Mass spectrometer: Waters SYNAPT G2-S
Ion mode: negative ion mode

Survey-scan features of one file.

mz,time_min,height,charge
285.059,2.05,1.0e5,-
167.071,2.05,1.2e4,-
278.104,2.05,1.1e4,-
313.054,2.05,9.4e3,-
329.085,2.05,9.3e3,-
156.066,2.05,8.1e3,-
621.100,2.05,7.8e3,-
379.030,2.05,6.9e3,-
336.069,2.07,2.9e5,1
261.005,2.07,9.3e4,1
163.039,2.07,5.3e4,-
160.040,2.07,4.6e4,1
175.024,2.07,3.1e4,1
242.048,2.07,2.6e4,-
113.024,2.07,2.1e4,1
212.001,2.07,1.3e4,-
350.124,2.07,5.3e3,-
365.141,2.07,5.2e3,-
273.005,2.08,3.7e5,1
193.050,2.08,7.6e4,1
275.021,2.08,7.5e4,1
245.011,2.08,5.5e4,1
272.058,2.08,3.7e4,-
151.039,2.08,1.4e4,-
333.025,2.08,1.1e4,-
293.013,2.08,9.2e3,1
134.037,2.08,7.3e3,-
178.026,2.08,5.8e3,-
258.990,2.10,9.9e4,1
341.085,2.10,2.5e4,1
179.034,2.10,2.2e4,1
233.011,2.10,1.2e4,-
293.121,2.10,1.1e4,1
135.044,2.10,7.5e3,1
248.094,2.10,5.7e3,-
172.991,2.12,7.7e5,1
408.086,2.12,5.8e4,-
158.081,2.12,5.8e4,1
175.060,2.12,4.1e4,-
582.081,2.12,2.7e4,1
